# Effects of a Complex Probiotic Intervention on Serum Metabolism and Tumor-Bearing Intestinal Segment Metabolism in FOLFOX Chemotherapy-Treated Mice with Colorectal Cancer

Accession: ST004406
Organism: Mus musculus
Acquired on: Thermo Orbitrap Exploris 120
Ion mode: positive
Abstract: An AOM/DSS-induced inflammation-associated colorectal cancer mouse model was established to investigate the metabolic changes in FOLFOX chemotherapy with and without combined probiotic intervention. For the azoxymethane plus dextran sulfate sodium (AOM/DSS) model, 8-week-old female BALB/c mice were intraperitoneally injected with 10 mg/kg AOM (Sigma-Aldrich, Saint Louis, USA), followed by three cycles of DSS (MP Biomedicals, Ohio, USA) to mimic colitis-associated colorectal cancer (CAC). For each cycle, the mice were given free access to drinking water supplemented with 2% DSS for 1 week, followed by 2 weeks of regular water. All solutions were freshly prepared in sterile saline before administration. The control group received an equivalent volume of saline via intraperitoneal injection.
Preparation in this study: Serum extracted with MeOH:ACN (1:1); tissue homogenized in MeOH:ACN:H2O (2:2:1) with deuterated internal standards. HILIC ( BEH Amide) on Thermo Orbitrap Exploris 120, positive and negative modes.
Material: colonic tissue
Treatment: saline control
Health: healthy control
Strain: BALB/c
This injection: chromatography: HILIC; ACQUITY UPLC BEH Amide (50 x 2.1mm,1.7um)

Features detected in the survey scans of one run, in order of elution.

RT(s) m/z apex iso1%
32 178.971 3.7e5 -
32 184.928 3.3e5 -
32 754.525 3.0e5 -
33 201.123 2.8e6 -
33 716.566 1.8e6 44
33 145.097 1.4e6 -
33 165.051 1.4e6 -
33 438.285 1.1e6 -
33 292.132 8.6e5 -
33 110.071 7.9e5 -
33 250.956 7.4e5 -
33 431.183 7.3e5 -
33 364.186 6.2e5 -
33 714.551 6.0e5 50
33 400.307 6.0e5 -
33 157.072 5.6e5 -
33 276.155 5.5e5 -
33 440.301 4.3e5 -
33 286.176 4.2e5 -
33 168.954 3.9e5 -
33 414.248 3.6e5 -
33 85.076 3.6e5 -
33 381.263 3.5e5 -
33 414.321 3.4e5 -
33 310.274 3.4e5 -
33 354.236 3.2e5 -
33 362.174 2.7e5 -
33 337.085 2.6e5 -
33 348.191 2.5e5 -
33 811.666 2.8e6 42
33 260.160 1.9e6 -
33 330.202 1.9e6 -
33 499.301 1.6e6 -
33 260.124 1.3e6 -
33 90.066 1.3e6 -
33 813.682 1.2e6 44
33 410.253 1.2e6 -
33 231.133 1.0e6 -
33 377.230 9.8e5 -
33 102.055 9.7e5 -
33 246.144 7.9e5 -
33 115.050 7.7e5 -
33 809.653 7.7e5 -
33 308.222 6.4e5 -
33 729.592 6.3e5 -
33 354.166 6.3e5 -
33 242.284 6.0e5 -
33 175.144 5.5e5 -
33 785.651 5.0e5 -
33 87.055 4.9e5 -
33 705.589 4.7e5 -
33 386.290 3.4e5 -
33 466.330 3.3e5 -
33 412.269 3.2e5 -
34 882.599 3.8e6 55
34 880.582 2.8e6 46
34 90.178 2.5e6 -
34 221.113 2.3e6 -
34 884.614 2.0e6 -
34 788.557 1.6e6 -
34 86.952 1.6e6 -
34 848.654 1.4e6 -
34 890.661 1.4e6 -
34 804.590 1.4e6 32
34 214.253 1.3e6 -
34 850.668 1.1e6 47
34 89.619 1.0e6 -
34 88.076 9.8e5 -
34 332.163 9.8e5 -
34 846.639 9.7e5 54
34 892.677 9.7e5 -
34 844.621 9.6e5 -
34 910.630 8.8e5 -
34 797.527 8.0e5 -
34 757.622 6.4e5 -
34 203.102 5.7e5 -
34 183.061 3.2e5 -
35 92.734 3.4e6 -
35 520.332 3.3e6 26
35 866.661 2.7e6 35
35 87.064 2.0e6 -
35 85.175 1.9e6 -
35 88.290 1.8e6 -
35 92.845 1.7e6 -
35 824.656 1.7e6 53
35 800.557 1.5e6 44
35 802.573 1.3e6 62
35 762.542 1.2e6 47
35 87.842 1.2e6 -
35 144.065 1.2e6 -
35 770.509 1.2e6 58
35 872.554 1.1e6 50
35 764.558 1.1e6 47
35 154.086 1.1e6 -
35 92.958 1.1e6 -
35 92.510 9.6e5 -
35 86.061 8.9e5 -
35 85.287 8.9e5 -
35 88.401 8.8e5 -
35 88.066 8.1e5 -
35 90.957 7.5e5 -
35 86.285 7.1e5 -
35 93.069 6.2e5 -
35 87.954 5.9e5 -
35 453.209 5.9e5 -
35 844.683 5.4e5 -
35 842.663 5.3e5 -
35 92.621 4.7e5 -
35 88.178 4.2e5 -
35 92.286 4.1e5 -
35 86.396 3.4e5 -
35 258.279 2.4e5 -
35 92.397 2.3e5 -
35 848.555 3.1e6 54
35 89.843 3.1e6 -
35 564.358 1.8e6 29
35 844.525 1.2e6 57
35 90.290 1.2e6 -
35 846.537 1.1e6 40
35 824.612 1.1e6 39
35 93.182 9.6e5 -
35 83.282 7.8e5 -
35 786.481 7.7e5 -
35 497.235 7.6e5 -
35 874.567 6.6e5 -
35 812.522 6.1e5 60
35 93.293 5.2e5 -
35 83.506 4.8e5 -
35 454.388 3.8e5 -
35 88.514 3.1e5 -
35 202.652 2.4e5 -
36 89.731 2.0e6 -
36 332.331 1.9e6 29
36 828.550 1.9e6 52
36 83.170 1.8e6 -
36 738.542 1.5e6 37
36 746.511 1.4e6 48
36 83.394 1.1e6 -
36 84.510 1.0e6 -
36 85.399 9.1e5 -
36 541.261 8.3e5 -
36 83.618 8.1e5 -
36 184.073 5.1e5 -
36 762.481 4.9e5 72
36 85.511 4.6e5 -
36 710.511 3.7e5 -
36 736.526 3.0e5 -
37 820.524 3.6e6 43
37 772.620 2.4e6 50
37 84.286 2.2e6 -
37 742.574 2.2e6 49
37 80.503 1.7e6 -
37 173.092 7.0e5 -
37 80.615 6.6e5 -
37 740.557 6.3e5 64
37 585.287 5.8e5 -
37 199.001 5.6e5 -
37 181.097 5.4e5 -
37 83.730 3.8e5 -
37 731.577 3.7e5 -
37 808.076 3.6e5 -
37 734.511 3.3e5 -
37 90.291 3.1e5 -
37 88.510 3.0e5 -
37 90.403 2.6e5 -
37 195.644 2.5e5 -
37 790.536 3.0e6 52
37 794.565 2.9e6 38
37 87.400 2.3e6 -
37 84.397 1.4e6 -
37 87.177 1.4e6 -
37 716.558 1.3e6 -
37 87.512 1.1e6 -
37 608.384 1.1e6 32
37 722.511 7.9e5 58
37 824.554 7.1e5 52
37 85.395 6.8e5 -
37 87.624 6.5e5 -
37 81.395 5.9e5 -
37 800.612 4.7e5 65
37 814.533 3.4e5 -
37 87.736 3.3e5 -
37 85.507 3.3e5 -
37 720.494 3.3e5 -
37 88.062 3.0e5 -
37 696.495 2.6e5 -
37 340.259 2.4e5 -
38 84.621 2.1e6 -
38 629.313 3.4e5 -
38 82.733 2.5e5 -
38 779.539 2.4e5 -
38 83.068 2.4e5 -
39 754.536 2.3e6 50
39 728.558 1.9e6 40
39 772.582 1.5e6 54
39 150.055 1.1e6 -
39 418.367 7.3e5 25
39 730.573 7.0e5 -
39 356.352 3.2e5 -
39 396.383 3.0e5 -
